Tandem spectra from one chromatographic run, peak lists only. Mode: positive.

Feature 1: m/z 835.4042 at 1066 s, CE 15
229.1586 659
286.1475 340
356.0661 307
365.2672 976
498.6888 340
511.2073 295
525.7441 307
544.7007 500
559.7562 624
644.3154 340
677.6780 386
692.7845 624
721.0120 568
724.0516 409
744.2319 999
754.1170 375
783.0824 579
792.8184 307

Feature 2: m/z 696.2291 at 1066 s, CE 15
334.7798 106
438.7550 106
469.7468 120
482.7399 102
484.7943 122
500.7653 127
501.6802 106
541.3109 96
560.2575 492
560.2680 999
561.2658 157
561.2772 131
562.2610 118
562.2783 146
588.6736 132
590.0159 106
603.8676 120
630.1945 115

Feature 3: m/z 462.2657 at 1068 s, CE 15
126.0229 373
128.0601 557
142.0760 319
162.0758 303
163.1433 344
171.1198 336
174.8970 332
187.1474 450
213.1621 557
227.1407 459
248.9836 303
252.0774 401
253.0715 410
309.2631 336
319.2356 366
320.2513 418
441.8165 598
462.2615 999

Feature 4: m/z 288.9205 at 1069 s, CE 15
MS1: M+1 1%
128.8713 749
135.1074 479
142.1773 437
144.8672 624
157.8685 458
158.9220 458
176.0949 645
183.1154 999
204.8328 416
204.9107 583
206.8994 500
208.8209 437
229.8703 625
229.8754 581
232.8994 354
256.0298 853
270.8234 728
273.0976 416

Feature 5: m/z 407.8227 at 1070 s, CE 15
117.0716 527
147.9867 513
179.0465 425
194.9380 454
231.0441 498
241.1041 527
257.9311 674
265.7983 999
281.8040 396
284.7928 586
290.0727 483
292.8088 557
298.8045 806
326.7996 908
327.7802 381
328.7961 689
333.0089 908
370.8507 381

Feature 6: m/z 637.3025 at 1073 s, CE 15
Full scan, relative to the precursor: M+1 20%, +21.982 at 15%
119.0354 516
167.1906 416
273.3432 583
348.8497 533
387.8039 616
406.7518 533
409.7371 599
411.7303 999
434.1522 566
435.7202 416
458.6865 483
500.6649 416
503.6696 833
507.2515 400
540.1494 749
591.6583 566
592.2058 649
619.7166 599

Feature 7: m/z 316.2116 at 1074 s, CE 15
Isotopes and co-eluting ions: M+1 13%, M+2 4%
109.1004 627
116.9765 470
136.0611 509
136.9300 450
141.0475 450
142.8886 627
143.8650 470
192.8716 862
193.8469 529
201.8941 744
209.8561 999
211.8436 470
222.8233 490
263.1620 509
264.0718 666
269.8352 685
273.8687 823
284.0755 803

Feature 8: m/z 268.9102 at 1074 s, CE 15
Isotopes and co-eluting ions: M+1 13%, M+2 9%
105.0843 389
106.9464 389
137.9741 500
160.9162 389
171.1590 551
176.8981 416
178.9032 749
180.9187 638
189.8658 860
205.8631 500
209.8755 999
224.9182 638

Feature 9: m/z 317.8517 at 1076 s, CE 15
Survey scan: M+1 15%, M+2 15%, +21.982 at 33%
144.8678 658
170.0257 634
187.8635 731
188.9249 804
190.8840 682
193.8465 658
211.8500 853
212.8389 512
214.8508 731
215.0171 560
220.8831 999
231.8287 512
253.8245 877
254.8275 560
254.8698 609
258.8275 828
262.8373 853
275.1814 560

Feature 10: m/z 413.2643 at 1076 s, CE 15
200.8972 963
204.8342 797
238.9641 464
249.7973 482
256.8658 476
260.7657 999
265.8030 454
265.8132 550
298.8026 476
302.7900 500
302.8358 452
304.7593 531
321.0044 428
327.8075 488
349.3124 440
355.8005 642
357.2404 500
397.7266 416

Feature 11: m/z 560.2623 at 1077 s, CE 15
198.9939 150
220.9333 75
255.8872 84
308.7901 91
319.8173 118
320.0311 134
363.7163 82
372.8078 91
390.7858 109
398.6950 102
423.7644 95
429.1165 97
448.2266 77
452.0293 276
456.7692 95
468.4670 75
496.7507 77
560.2617 999

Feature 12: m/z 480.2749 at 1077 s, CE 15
110.0957 859
118.0758 986
126.0226 999
135.1207 639
140.0708 731
143.0871 749
146.0570 676
220.9320 731
227.1452 767
231.0420 713
288.0792 621
288.8155 676
295.2055 658
299.8310 913
337.2477 877
356.2702 749
374.8178 932
403.1938 694

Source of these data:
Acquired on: Waters SYNAPT G2-S
